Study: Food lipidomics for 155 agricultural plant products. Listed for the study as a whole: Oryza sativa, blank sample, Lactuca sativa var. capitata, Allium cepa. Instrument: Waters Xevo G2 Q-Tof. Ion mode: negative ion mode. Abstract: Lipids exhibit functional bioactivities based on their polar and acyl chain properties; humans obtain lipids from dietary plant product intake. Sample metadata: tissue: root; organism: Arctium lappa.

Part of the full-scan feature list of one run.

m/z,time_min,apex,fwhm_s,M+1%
134.0354,10.66,4.1e2,1,-
139.0076,10.66,2.1e2,2,-
485.2768,10.66,2.0e2,3,-
124.0519,10.66,1.8e2,1,-
782.4586,10.66,3.0e2,2,-
697.4823,10.66,5.1e2,5,-
754.4459,10.66,2.5e2,3,-
221.8440,10.67,1.7e2,2,-
174.9558,10.68,1.5e2,2,-
815.4037,10.68,2.0e2,1,-
763.4551,10.68,1.7e2,2,-
322.7181,10.68,3.1e2,2,-
324.7143,10.68,1.7e2,2,-
691.4275,10.69,4.3e2,2,-
730.4278,10.69,3.1e2,1,-
134.0353,10.70,3.4e2,2,-
142.8821,10.70,2.9e2,3,-
673.4726,10.70,2.6e2,2,-
146.9709,10.70,2.5e2,2,-
430.6244,10.70,1.6e2,1,-
107.0255,10.70,1.5e2,3,-
756.4483,10.71,2.8e2,2,-
734.4540,10.71,2.2e2,2,-
123.0554,10.71,1.8e2,4,-
670.4428,10.71,2.2e2,4,-
132.0559,10.71,1.5e2,1,-
182.8377,10.71,1.4e2,3,-
187.9406,10.72,2.0e2,3,-
694.4550,10.72,2.7e2,1,-
694.4470,10.73,3.0e2,9,-
100.9348,10.73,1.6e2,3,-
146.9680,10.73,3.8e2,1,-
322.7133,10.73,2.9e2,3,-
780.4415,10.74,2.3e2,2,-
793.4341,10.74,2.2e2,2,-
691.4096,10.74,1.8e2,2,-
697.4870,10.75,2.8e2,2,-
110.0422,10.75,1.8e2,1,-
756.4179,10.75,2.2e2,2,-
734.4517,10.75,2.0e2,2,-
739.4543,10.75,1.6e2,2,-
144.8829,10.76,4.2e2,7,-
669.4475,10.76,5.0e2,2,-
158.9760,10.77,1.8e2,4,-
136.0508,10.77,1.6e2,2,-
197.8057,10.77,1.5e2,1,-
180.8414,10.77,5.0e2,2,-
177.9073,10.77,3.4e2,2,-
756.4368,10.78,2.4e2,2,-
791.4162,10.78,2.5e2,2,-
100.9356,10.79,2.1e2,2,-
669.4414,10.80,5.6e2,5,-
697.4677,10.80,5.3e2,6,-
672.4625,10.80,4.9e2,2,-
123.0546,10.80,1.6e2,4,-
106.0415,10.81,2.6e2,2,-
696.4664,10.82,4.3e2,7,-
699.4889,10.83,2.2e2,1,-
182.8368,10.83,2.0e2,1,-
134.0372,10.83,2.8e2,1,-
751.4062,10.83,2.4e2,1,-
694.4376,10.84,3.4e2,3,-
127.0521,10.84,1.9e2,1,-
144.8801,10.84,3.1e2,4,-
107.0235,10.84,1.8e2,1,-
100.9332,10.85,2.5e2,2,-
187.9423,10.85,2.4e2,4,-
734.4765,10.85,2.3e2,2,-
322.7216,10.85,2.1e2,1,-
735.4418,10.85,1.5e2,2,-
669.4514,10.86,3.8e2,3,-
127.0538,10.86,1.8e2,4,-
485.2856,10.86,1.5e2,1,-
791.4151,10.87,4.1e2,2,-
780.4550,10.88,2.7e2,1,-
673.4674,10.88,2.3e2,3,-
231.9300,10.89,2.2e2,1,-
697.4771,10.90,5.4e2,8,-
793.4223,10.90,1.4e2,4,-
182.8425,10.91,1.4e2,2,-
729.4072,10.91,2.8e2,1,-
158.9742,10.92,2.2e2,1,-
119.9439,10.92,1.4e2,2,-
780.4452,10.92,2.4e2,2,-
673.4854,10.92,2.3e2,1,-
756.4424,10.92,2.1e2,5,-
195.8132,10.92,1.8e2,5,-
142.8827,10.93,3.6e2,1,-
197.8100,10.93,2.4e2,4,-
123.0570,10.93,2.5e2,3,-
146.9680,10.94,2.3e2,3,-
146.9650,10.94,1.5e2,2,-
669.4464,10.95,5.4e2,3,-
124.0541,10.95,2.9e2,2,-
100.9352,10.95,1.6e2,4,-
142.8801,10.95,2.9e2,2,-
694.4510,10.95,3.6e2,6,-
769.4273,10.95,1.9e2,3,-
226.9035,10.95,1.7e2,2,-
100.9314,10.96,1.4e2,2,-
187.9442,10.96,2.9e2,3,-
158.9774,10.96,2.6e2,3,-
124.0499,10.98,2.9e2,3,-
734.4521,10.98,2.7e2,2,-
756.4355,10.98,2.2e2,3,-
144.8790,10.98,3.6e2,1,-
673.4662,10.99,3.5e2,2,-
320.7143,10.99,2.8e2,3,-
669.4439,10.99,4.6e2,2,-
107.0262,10.99,1.5e2,3,-
112.9986,10.99,1.5e2,2,-
793.4223,11.01,2.2e2,2,-
158.9754,11.01,2.9e2,1,-
197.8113,11.01,2.4e2,2,-
106.0397,11.01,1.7e2,4,-
123.0538,11.01,1.7e2,2,-
144.8822,11.02,2.6e2,2,-
219.8426,11.02,2.5e2,2,-
150.0666,11.02,1.6e2,1,-
691.4388,11.02,2.1e2,6,-
142.8834,11.03,3.3e2,4,-
134.0380,11.03,1.8e2,3,-
130.0404,11.04,2.4e2,1,-
756.4366,11.05,3.0e2,1,-
320.7183,11.06,2.9e2,1,-
753.4153,11.06,1.4e2,7,-
282.9202,11.06,2.0e2,2,-
124.0524,11.06,1.7e2,2,-
758.4451,11.06,1.9e2,3,-
130.0444,11.06,1.7e2,2,-
792.4072,11.07,1.8e2,1,-
221.8424,11.07,1.6e2,2,-
195.8141,11.08,1.5e2,2,-
100.9340,11.08,4.2e2,2,-
144.8821,11.09,3.4e2,3,-
148.0520,11.09,2.1e2,3,-
106.0400,11.09,2.1e2,2,-
697.4686,11.10,3.8e2,2,-
201.9595,11.10,3.0e2,1,-
692.4369,11.10,2.1e2,1,-
146.9680,11.11,3.1e2,4,-
144.8794,11.11,3.9e2,3,-
670.4472,11.12,4.4e2,3,-
100.9302,11.12,2.7e2,3,-
123.0552,11.12,2.7e2,2,-
127.0542,11.12,1.4e2,2,-
729.4112,11.13,2.4e2,2,-
694.4535,11.13,3.3e2,3,-
691.4308,11.13,2.7e2,4,-
320.7129,11.13,2.9e2,3,-
139.0039,11.13,2.3e2,3,-
124.0508,11.15,2.6e2,2,-
769.4120,11.15,2.1e2,2,-
158.9742,11.16,2.7e2,1,-
696.4722,11.16,5.1e2,6,-
148.0553,11.16,2.9e2,2,-
322.7158,11.17,3.8e2,2,-
673.4698,11.17,3.3e2,1,-
697.4787,11.17,4.7e2,2,-
127.0529,11.17,2.4e2,1,-
142.8821,11.18,3.7e2,2,-
669.4426,11.18,5.4e2,6,-
694.4447,11.18,2.7e2,1,-
134.0386,11.18,2.4e2,2,-
137.0103,11.18,1.6e2,2,-
100.9328,11.19,1.8e2,2,-
139.0088,11.19,2.4e2,2,-
219.8487,11.20,2.2e2,2,-
195.8098,11.21,2.1e2,2,-
110.0461,11.21,1.6e2,2,-
322.7166,11.22,4.0e2,2,-
120.0579,11.22,1.8e2,3,-
142.8850,11.23,2.8e2,4,-
187.9406,11.23,1.9e2,5,-
758.4666,11.23,2.2e2,2,-
691.4285,11.24,1.6e2,2,-
123.0533,11.24,3.9e2,2,-
182.8387,11.24,1.9e2,1,-
757.4276,11.25,2.2e2,2,-
669.4537,11.25,4.6e2,3,-
763.4473,11.25,1.7e2,2,-
199.8062,11.25,1.6e2,3,-
219.8475,11.26,1.7e2,1,-
673.4786,11.26,3.7e2,2,-
144.8835,11.27,3.9e2,2,-
699.4827,11.27,2.0e2,2,-
148.0476,11.28,1.9e2,3,-
791.4220,11.28,2.6e2,2,-
673.4621,11.29,3.3e2,2,-
694.4555,11.29,3.6e2,2,-
670.4510,11.29,2.4e2,5,-
322.7109,11.30,5.3e2,2,-
158.9734,11.30,3.1e2,2,-
107.0285,11.30,1.5e2,2,-
755.4283,11.31,1.8e2,4,-
195.8094,11.31,1.5e2,3,-
187.9392,11.32,1.5e2,2,-
670.4429,11.33,3.1e2,2,-
697.4629,11.34,4.0e2,2,-
197.8089,11.34,3.5e2,2,-
